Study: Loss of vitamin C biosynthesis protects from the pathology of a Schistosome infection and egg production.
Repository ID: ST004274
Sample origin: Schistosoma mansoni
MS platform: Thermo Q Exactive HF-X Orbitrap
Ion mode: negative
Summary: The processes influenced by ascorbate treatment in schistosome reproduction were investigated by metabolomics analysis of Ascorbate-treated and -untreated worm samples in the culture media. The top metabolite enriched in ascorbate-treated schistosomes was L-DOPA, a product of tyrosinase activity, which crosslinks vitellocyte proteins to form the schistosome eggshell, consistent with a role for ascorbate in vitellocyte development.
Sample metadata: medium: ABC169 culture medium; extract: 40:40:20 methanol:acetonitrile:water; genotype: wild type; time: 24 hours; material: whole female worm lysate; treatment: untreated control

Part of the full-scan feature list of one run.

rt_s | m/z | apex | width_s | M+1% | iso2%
67 | 297.153 | 2.9e8 | 8 | 15 | 4
67 | 211.134 | 1.1e8 | 12 | 12 | -
67 | 265.148 | 5.2e7 | 8 | 11 | 5
67 | 298.943 | 3.6e7 | 9 | - | -
67 | 269.249 | 3.1e7 | 9 | - | -
67 | 283.255 | 1.7e7 | 7 | - | -
67 | 239.060 | 1.4e7 | 9 | - | -
67 | 223.028 | 1.3e7 | 10 | - | -
67 | 303.233 | 1.3e7 | 6 | 25 | -
67 | 165.019 | 1.2e7 | 8 | - | -
67 | 183.013 | 1.2e7 | 7 | - | -
67 | 273.127 | 1.2e7 | 5 | 24 | -
67 | 279.233 | 1.1e7 | 9 | 23 | -
67 | 94.981 | 9.6e6 | 12 | - | -
67 | 249.153 | 8.6e6 | 5 | - | -
67 | 154.063 | 8.0e6 | 8 | - | -
67 | 116.928 | 7.8e6 | 3 | - | -
67 | 128.035 | 7.5e6 | 28 | - | -
67 | 307.195 | 6.8e6 | 11 | - | -
67 | 279.164 | 6.7e6 | 8 | - | -
67 | 337.185 | 6.2e6 | 10 | - | -
67 | 256.228 | 5.9e6 | 5 | - | -
67 | 473.282 | 5.8e6 | 5 | - | -
67 | 295.137 | 5.7e6 | 6 | - | -
67 | 277.185 | 5.5e6 | 7 | - | -
67 | 421.226 | 5.4e6 | 5 | - | -
67 | 307.159 | 5.3e6 | 5 | - | -
67 | 367.358 | 5.2e6 | 11 | 33 | -
67 | 321.211 | 5.2e6 | 10 | - | -
67 | 291.200 | 5.1e6 | 5 | - | -
67 | 435.957 | 4.5e6 | 7 | - | -
67 | 283.111 | 4.4e6 | 5 | - | -
67 | 385.178 | 4.3e6 | 10 | - | -
67 | 309.175 | 4.2e6 | 5 | - | -
67 | 353.216 | 4.2e6 | 10 | - | -
67 | 421.155 | 3.9e6 | 8 | - | -
67 | 355.168 | 3.6e6 | 12 | - | -
67 | 353.343 | 3.6e6 | 6 | - | -
67 | 353.200 | 3.4e6 | 8 | - | -
68 | 255.233 | 4.5e9 | 10 | 17 | 1
68 | 311.169 | 5.4e8 | 10 | 17 | 4
68 | 325.184 | 4.4e8 | 10 | 19 | 4
68 | 339.200 | 3.3e8 | 11 | 19 | 4
68 | 241.217 | 7.9e7 | 10 | 17 | -
68 | 511.473 | 2.0e7 | 7 | 36 | -
68 | 167.144 | 1.4e7 | 11 | - | -
68 | 239.129 | 1.4e7 | 11 | 17 | -
68 | 253.218 | 1.3e7 | 10 | 24 | 29
68 | 291.079 | 1.2e7 | 5 | - | -
68 | 283.354 | 1.2e7 | 6 | 19 | -
68 | 539.504 | 1.2e7 | 6 | 39 | -
68 | 236.096 | 9.9e6 | 7 | - | -
68 | 225.186 | 9.3e6 | 10 | 23 | -
68 | 465.304 | 8.3e6 | 12 | - | -
68 | 309.153 | 7.9e6 | 10 | - | -
68 | 323.169 | 6.9e6 | 9 | - | -
68 | 283.138 | 6.0e6 | 8 | - | -
68 | 417.210 | 6.0e6 | 9 | - | -
68 | 277.145 | 5.8e6 | 9 | - | -
68 | 240.205 | 5.6e6 | 10 | - | -
68 | 351.221 | 5.6e6 | 11 | - | -
68 | 323.296 | 5.1e6 | 11 | - | -
68 | 225.400 | 4.7e6 | 7 | - | -
68 | 258.240 | 4.1e6 | 5 | - | -
68 | 223.134 | 4.0e6 | 12 | - | -
68 | 337.206 | 3.5e6 | 7 | - | -
69 | 195.139 | 1.4e7 | 10 | 11 | -
69 | 295.228 | 5.4e6 | 9 | - | -
69 | 283.228 | 3.3e6 | 11 | - | -
70 | 227.202 | 1.4e8 | 10 | 16 | -
70 | 269.212 | 3.9e7 | 8 | 17 | -
70 | 299.259 | 2.0e7 | 10 | 14 | -
70 | 135.945 | 1.7e7 | 12 | - | -
70 | 255.160 | 1.6e7 | 6 | 19 | -
70 | 221.155 | 1.3e7 | 10 | - | -
70 | 447.134 | 8.6e6 | 9 | 23 | -
70 | 283.178 | 5.9e6 | 11 | - | -
70 | 311.223 | 4.7e6 | 8 | - | -
70 | 445.187 | 4.1e6 | 9 | - | -
70 | 229.181 | 3.9e6 | 14 | - | -
71 | 293.176 | 7.1e7 | 8 | 21 | -
71 | 213.186 | 4.3e7 | 8 | 15 | -
71 | 255.307 | 2.4e7 | 9 | 16 | -
71 | 297.148 | 1.2e7 | 6 | - | -
71 | 255.197 | 1.2e7 | 8 | 16 | -
71 | 220.147 | 9.8e6 | 8 | 13 | -
71 | 269.139 | 9.2e6 | 8 | - | -
71 | 283.351 | 7.4e6 | 12 | 17 | -
71 | 137.940 | 6.6e6 | 12 | - | -
72 | 199.170 | 1.7e8 | 8 | 12 | -
72 | 197.155 | 4.8e7 | 7 | 11 | -
72 | 236.105 | 2.5e7 | 8 | 14 | -
72 | 886.554 | 1.1e7 | 8 | 31 | -
72 | 207.139 | 1.0e7 | 10 | 19 | -
72 | 233.155 | 9.3e6 | 9 | - | -
72 | 249.150 | 8.9e6 | 12 | - | -
72 | 313.239 | 7.2e6 | 11 | - | -
72 | 211.170 | 6.9e6 | 9 | - | -
72 | 283.192 | 5.8e6 | 8 | - | -
72 | 255.255 | 4.8e6 | 9 | - | -
72 | 299.026 | 4.6e6 | 12 | - | -
72 | 286.130 | 4.1e6 | 7 | - | -
72 | 255.250 | 4.0e6 | 9 | - | -
72 | 857.518 | 3.6e6 | 8 | 77 | -
73 | 185.155 | 6.4e7 | 6 | 9 | -
73 | 165.041 | 2.3e7 | 8 | - | -
73 | 241.181 | 1.2e7 | 7 | 12 | -
73 | 225.150 | 1.0e7 | 9 | 17 | -
73 | 149.009 | 4.3e6 | 9 | - | -
73 | 215.129 | 3.4e6 | 8 | - | -
74 | 253.145 | 1.3e8 | 6 | 15 | -
74 | 271.228 | 3.8e7 | 8 | 14 | -
74 | 183.139 | 1.4e7 | 9 | 17 | -
74 | 332.174 | 8.7e6 | 12 | - | -
74 | 227.165 | 7.1e6 | 7 | 14 | -
74 | 248.093 | 5.3e6 | 6 | - | -
74 | 229.144 | 4.9e6 | 9 | - | -
74 | 225.062 | 4.4e6 | 8 | - | -
74 | 99.045 | 3.7e6 | 21 | - | -
76 | 171.139 | 1.4e8 | 6 | 11 | -
76 | 209.155 | 1.1e8 | 6 | 13 | -
76 | 292.083 | 4.9e7 | 6 | 14 | -
76 | 249.032 | 3.3e7 | 5 | - | -
76 | 885.550 | 2.0e7 | 9 | - | -
76 | 169.123 | 1.5e7 | 7 | 15 | -
76 | 187.134 | 1.2e7 | 6 | - | -
76 | 350.197 | 9.5e6 | 6 | 21 | -
76 | 838.561 | 8.3e6 | 8 | 48 | -
76 | 285.207 | 7.7e6 | 6 | - | -
76 | 215.165 | 7.7e6 | 10 | - | -
76 | 810.529 | 5.8e6 | 7 | 46 | -
76 | 257.212 | 5.7e6 | 11 | - | -
76 | 219.103 | 5.4e6 | 11 | - | -
76 | 836.544 | 5.2e6 | 8 | 56 | -
76 | 243.197 | 4.6e6 | 7 | - | -
76 | 197.118 | 3.9e6 | 9 | - | -
76 | 201.150 | 3.8e6 | 9 | - | -
77 | 157.123 | 4.3e8 | 5 | 9 | -
77 | 155.108 | 1.6e8 | 5 | 8 | -
77 | 255.088 | 5.2e7 | 5 | 21 | -
77 | 213.150 | 3.2e7 | 6 | 16 | -
77 | 241.072 | 3.0e7 | 3 | - | -
77 | 262.096 | 2.2e7 | 5 | 24 | -
77 | 221.082 | 2.0e7 | 5 | - | -
77 | 199.134 | 1.2e7 | 6 | 9 | -
77 | 227.129 | 1.0e7 | 7 | - | -
77 | 169.087 | 9.7e6 | 6 | - | -
77 | 187.007 | 6.8e6 | 3 | - | -
77 | 269.104 | 6.0e6 | 3 | - | -
77 | 498.289 | 5.6e6 | 5 | - | -
77 | 243.160 | 4.4e6 | 8 | - | -
77 | 135.971 | 3.6e6 | 14 | - | -
78 | 248.080 | 4.4e8 | 3 | 26 | -
78 | 157.123 | 2.8e8 | 7 | 13 | -
78 | 135.045 | 1.5e8 | 3 | 11 | -
78 | 599.320 | 1.4e8 | 5 | 28 | -
78 | 192.049 | 1.4e8 | 5 | 8 | -
78 | 333.092 | 8.5e7 | 5 | 15 | 5
78 | 143.108 | 6.9e7 | 5 | 7 | -
78 | 289.102 | 3.5e7 | 5 | - | -
78 | 249.078 | 3.2e7 | 5 | 31 | -
78 | 497.167 | 1.8e7 | 5 | 33 | 6
78 | 173.118 | 1.7e7 | 6 | 12 | -
78 | 241.574 | 1.7e7 | 5 | - | -
78 | 101.061 | 1.6e7 | 3 | - | -
78 | 185.118 | 1.1e7 | 6 | - | -
78 | 241.145 | 7.5e6 | 7 | - | -
78 | 234.065 | 7.1e6 | 5 | - | -
78 | 242.070 | 6.6e6 | 5 | - | -
78 | 184.002 | 6.3e6 | 7 | - | -
78 | 225.008 | 5.8e6 | 5 | - | -
78 | 243.124 | 5.6e6 | 7 | - | -
78 | 201.113 | 4.7e6 | 7 | - | -
78 | 464.315 | 4.4e6 | 5 | - | -
78 | 177.092 | 4.3e6 | 6 | - | -
78 | 506.325 | 4.0e6 | 5 | - | -
78 | 483.151 | 3.8e6 | 5 | - | -
78 | 277.156 | 3.7e6 | 5 | - | -
79 | 129.092 | 9.1e7 | 5 | 6 | -
79 | 115.076 | 9.0e7 | 5 | 7 | -
79 | 171.103 | 3.6e7 | 5 | 9 | -
79 | 185.082 | 1.8e7 | 5 | - | -
79 | 480.309 | 1.4e7 | 6 | - | -
79 | 582.378 | 1.2e7 | 6 | 26 | -
79 | 187.098 | 1.1e7 | 6 | - | -
79 | 436.283 | 9.7e6 | 5 | - | -
79 | 242.176 | 9.0e6 | 3 | 14 | -
79 | 127.076 | 7.1e6 | 6 | - | -
79 | 141.092 | 6.5e6 | 6 | - | -
79 | 163.076 | 5.7e6 | 5 | - | -
79 | 199.098 | 5.7e6 | 5 | - | -
79 | 215.092 | 5.2e6 | 5 | - | -
79 | 508.341 | 4.4e6 | 5 | - | -
79 | 113.061 | 4.4e6 | 9 | - | -
79 | 131.071 | 4.3e6 | 5 | - | -
79 | 217.108 | 4.3e6 | 5 | - | -
79 | 203.129 | 4.0e6 | 5 | - | -
79 | 149.061 | 4.0e6 | 7 | - | -
79 | 151.076 | 3.8e6 | 8 | - | -
79 | 462.299 | 3.4e6 | 6 | - | -
79 | 195.066 | 3.4e6 | 8 | - | -
80 | 99.009 | 6.1e6 | 5 | - | -
83 | 99.009 | 7.4e6 | 12 | - | -
85 | 129.056 | 1.2e7 | 14 | 6 | -
85 | 131.035 | 4.2e6 | 18 | 5 | -
85 | 124.040 | 3.4e6 | 17 | 7 | -
87 | 218.103 | 6.3e6 | 14 | 10 | -
89 | 119.035 | 1.0e7 | 35 | 4 | -
89 | 117.056 | 5.7e6 | 23 | 7 | -
90 | 135.045 | 1.1e8 | 6 | - | -
97 | 101.061 | 9.4e6 | 11 | - | -
100 | 87.045 | 5.4e6 | 16 | - | -
104 | 135.045 | 8.3e7 | 11 | - | -
108 | 128.035 | 8.5e6 | 30 | 5 | -
113 | 171.012 | 1.3e7 | 5 | - | -
114 | 114.936 | 1.6e7 | 7 | - | -
115 | 94.981 | 2.3e7 | 7 | - | -
115 | 311.169 | 8.4e6 | 56 | - | -
115 | 339.200 | 6.8e6 | 53 | - | -
115 | 108.996 | 6.2e6 | 12 | - | -
115 | 244.029 | 5.0e6 | 20 | - | -
115 | 353.049 | 4.6e6 | 29 | 18 | -
115 | 166.054 | 4.2e6 | 20 | 6 | 5
115 | 297.153 | 3.6e6 | 54 | 17 | -
115 | 121.030 | 3.5e6 | 3 | - | -
115 | 137.940 | 3.4e6 | 48 | - | -
117 | 94.981 | 1.5e7 | 5 | - | -
121 | 98.949 | 1.3e7 | 3 | - | -
121 | 116.934 | 9.1e6 | 11 | - | -
122 | 205.160 | 6.4e6 | 37 | - | -
123 | 98.949 | 7.6e7 | 5 | - | -
123 | 141.017 | 7.4e6 | 14 | - | -
124 | 135.045 | 7.5e7 | 12 | - | -
124 | 155.002 | 1.2e7 | 50 | - | -
125 | 100.946 | 3.7e7 | 5 | - | -
125 | 135.945 | 8.7e6 | 26 | - | -
125 | 117.056 | 4.8e6 | 8 | - | -
125 | 207.012 | 4.8e6 | 41 | - | -
128 | 100.946 | 3.2e7 | 6 | - | -
129 | 98.949 | 9.9e7 | 8 | - | -
129 | 325.184 | 8.8e6 | 56 | - | -
130 | 141.017 | 7.5e6 | 7 | - | -
131 | 87.045 | 7.2e6 | 10 | - | -
132 | 135.045 | 6.4e7 | 5 | 0 | -
132 | 114.936 | 5.1e7 | 10 | - | -
132 | 101.061 | 9.0e6 | 14 | - | -
133 | 171.012 | 2.0e7 | 12 | - | -
135 | 100.946 | 1.2e7 | 5 | - | -
135 | 141.017 | 7.4e6 | 7 | - | -
136 | 135.045 | 6.2e7 | 18 | - | -
136 | 98.949 | 3.2e7 | 6 | - | -
137 | 116.934 | 2.6e7 | 15 | - | -
137 | 101.061 | 8.7e6 | 25 | - | -
138 | 135.945 | 6.9e6 | 7 | - | -
139 | 114.936 | 6.6e7 | 12 | - | -
139 | 94.981 | 1.2e7 | 23 | - | -
139 | 123.902 | 8.1e6 | 9 | - | -
140 | 135.945 | 6.0e6 | 10 | - | -
140 | 173.949 | 3.7e6 | 15 | - | -
146 | 129.092 | 5.0e6 | 5 | - | -
148 | 87.045 | 7.7e6 | 16 | - | -
150 | 165.019 | 6.3e6 | 31 | - | -
152 | 116.934 | 2.9e7 | 6 | - | -
154 | 114.936 | 9.4e7 | 15 | - | -
154 | 116.934 | 4.1e7 | 5 | - | -
154 | 87.045 | 9.5e6 | 8 | - | -
154 | 127.040 | 9.4e6 | 28 | 5 | -
154 | 173.949 | 7.1e6 | 6 | - | -
154 | 135.945 | 5.6e6 | 10 | - | -
156 | 94.981 | 4.2e6 | 6 | - | -
157 | 173.950 | 9.1e6 | 6 | 4 | 38
157 | 147.946 | 6.4e6 | 32 | - | -
157 | 206.960 | 4.6e6 | 25 | - | -
158 | 123.902 | 1.2e7 | 15 | - | -
158 | 207.012 | 3.8e6 | 7 | - | -
158 | 125.900 | 3.8e6 | 33 | - | -
161 | 114.936 | 9.9e7 | 5 | 2 | 54
161 | 244.029 | 8.6e6 | 10 | 9 | 5
162 | 129.092 | 1.1e7 | 6 | - | -
163 | 135.045 | 7.7e7 | 14 | - | -
164 | 207.012 | 7.0e7 | 6 | 10 | 3
164 | 115.076 | 6.6e7 | 5 | 5 | -
164 | 192.049 | 5.1e7 | 6 | 8 | 4
164 | 333.092 | 3.4e7 | 5 | 18 | 5
164 | 180.034 | 1.5e7 | 6 | 7 | -
164 | 289.102 | 1.1e7 | 6 | 17 | -
164 | 582.378 | 7.2e6 | 7 | 36 | 8
164 | 185.028 | 6.3e6 | 6 | 8 | -
164 | 199.007 | 6.3e6 | 6 | 9 | -
164 | 181.992 | 5.0e6 | 6 | - | -
164 | 173.118 | 4.9e6 | 6 | 16 | -
164 | 163.076 | 4.8e6 | 5 | - | -
164 | 283.119 | 4.5e6 | 6 | 12 | -
164 | 127.076 | 4.4e6 | 5 | - | -
164 | 187.098 | 4.2e6 | 6 | - | -
165 | 171.012 | 7.3e8 | 5 | 8 | 5
165 | 135.971 | 7.5e7 | 8 | 2 | 5
165 | 255.088 | 2.7e7 | 6 | 24 | -
165 | 101.061 | 1.9e7 | 9 | 4 | -
165 | 185.082 | 1.8e7 | 5 | 7 | -
165 | 139.007 | 1.7e7 | 6 | - | -
165 | 129.056 | 1.3e7 | 8 | 6 | -
165 | 137.024 | 1.3e7 | 5 | - | -
165 | 145.087 | 9.8e6 | 5 | - | -
165 | 79.958 | 8.4e6 | 3 | - | -
165 | 262.096 | 8.4e6 | 6 | 28 | -
165 | 554.346 | 7.0e6 | 6 | 25 | -
165 | 149.061 | 5.5e6 | 5 | - | -
165 | 242.176 | 5.0e6 | 5 | - | -
165 | 172.012 | 4.5e6 | 5 | - | -
165 | 157.087 | 4.3e6 | 5 | - | -
165 | 133.992 | 4.2e6 | 5 | - | -
165 | 195.066 | 3.9e6 | 5 | - | -
165 | 199.098 | 3.8e6 | 5 | - | -
165 | 332.174 | 3.6e6 | 7 | 31 | -
166 | 135.045 | 3.7e8 | 8 | 8 | -
166 | 248.080 | 1.7e8 | 7 | 25 | -
166 | 436.283 | 2.3e7 | 6 | 22 | 3
166 | 480.310 | 1.9e7 | 6 | 26 | 4
166 | 241.072 | 1.6e7 | 7 | 23 | -
166 | 249.078 | 1.4e7 | 5 | 22 | -
166 | 885.551 | 1.2e7 | 6 | 39 | 14
166 | 165.019 | 1.1e7 | 18 | 9 | -
166 | 464.315 | 9.7e6 | 5 | 21 | -
166 | 462.299 | 6.6e6 | 6 | 32 | -
166 | 497.167 | 4.1e6 | 7 | 23 | -
166 | 506.325 | 3.9e6 | 6 | 39 | -
166 | 99.009 | 3.6e6 | 22 | - | -
167 | 87.045 | 1.1e7 | 9 | 3 | -
167 | 452.278 | 3.9e6 | 5 | 22 | -
171 | 87.045 | 1.2e7 | 9 | - | -
171 | 121.030 | 9.5e6 | 3 | - | -
171 | 141.017 | 6.0e6 | 7 | - | -
172 | 117.056 | 6.8e6 | 14 | - | -
173 | 94.981 | 2.0e7 | 11 | - | -
173 | 233.104 | 6.3e6 | 16 | 12 | -
176 | 168.989 | 3.6e6 | 17 | 4 | -
178 | 135.045 | 2.0e8 | 10 | - | -
179 | 166.054 | 3.6e6 | 37 | - | -
181 | 94.981 | 2.7e7 | 10 | - | -
181 | 135.945 | 1.1e7 | 35 | 3 | 34
181 | 117.056 | 7.5e6 | 31 | 5 | -
190 | 135.045 | 2.9e8 | 10 | - | -
190 | 101.061 | 9.1e6 | 11 | - | -
190 | 99.009 | 6.8e6 | 31 | - | -
195 | 353.049 | 1.2e8 | 16 | 20 | 4
195 | 241.072 | 1.4e7 | 11 | - | -
195 | 87.045 | 9.6e6 | 24 | - | -
197 | 131.035 | 4.1e6 | 45 | - | -
198 | 599.320 | 5.9e7 | 14 | 31 | 5
198 | 121.029 | 1.8e7 | 44 | - | -
198 | 111.020 | 6.6e6 | 16 | - | -
201 | 168.989 | 4.5e6 | 27 | - | -
208 | 87.045 | 1.0e7 | 10 | - | -
208 | 101.061 | 3.4e6 | 14 | - | -
213 | 85.029 | 3.8e6 | 9 | - | -
214 | 168.989 | 4.7e6 | 7 | - | -
215 | 94.981 | 4.3e6 | 3 | - | -
215 | 117.056 | 3.4e6 | 11 | - | -
219 | 94.981 | 3.7e6 | 5 | - | -
219 | 101.061 | 3.3e6 | 15 | - | -
221 | 121.029 | 1.4e7 | 10 | - | -
221 | 87.045 | 1.0e7 | 8 | - | -
225 | 87.045 | 1.2e7 | 10 | - | -
225 | 85.029 | 6.0e6 | 7 | - | -
225 | 168.989 | 5.0e6 | 8 | - | -
228 | 85.029 | 6.0e6 | 6 | - | -
231 | 133.992 | 1.6e7 | 10 | - | -
231 | 85.029 | 6.3e6 | 5 | 4 | -
235 | 85.030 | 6.1e6 | 14 | 4 | -
235 | 87.045 | 3.9e6 | 5 | - | -
235 | 117.056 | 3.3e6 | 9 | - | -
236 | 133.992 | 1.3e7 | 10 | 4 | 4
237 | 168.989 | 4.4e6 | 6 | - | -
238 | 129.056 | 8.0e6 | 14 | - | -
239 | 131.035 | 4.5e6 | 17 | - | -
240 | 99.009 | 7.3e6 | 11 | 4 | 1
241 | 128.942 | 9.3e6 | 9 | - | -
243 | 384.972 | 6.5e6 | 123 | 6 | -
243 | 168.989 | 5.0e6 | 8 | - | -
244 | 119.035 | 8.8e6 | 17 | - | -
246 | 119.035 | 8.5e6 | 5 | - | -
246 | 117.056 | 6.4e6 | 10 | - | -
247 | 128.942 | 1.1e7 | 8 | 1 | 30
247 | 134.047 | 3.4e6 | 18 | 4 | -
253 | 85.030 | 4.8e6 | 15 | - | -
260 | 119.035 | 1.0e7 | 13 | - | -
262 | 87.009 | 5.2e6 | 6 | - | -
265 | 87.009 | 1.1e7 | 3 | - | -
267 | 141.017 | 1.2e7 | 7 | - | -
269 | 87.009 | 2.2e7 | 3 | - | -
271 | 87.009 | 2.7e7 | 7 | - | -
272 | 87.009 | 3.2e7 | 7 | - | -
275 | 87.009 | 6.2e7 | 15 | 0 | -
275 | 156.991 | 3.4e6 | 14 | - | -
278 | 115.004 | 5.9e6 | 10 | - | -
279 | 130.087 | 5.9e6 | 3 | - | -
281 | 87.009 | 5.9e7 | 7 | - | -
281 | 217.119 | 3.9e6 | 10 | 9 | -
283 | 119.035 | 1.2e7 | 23 | - | -
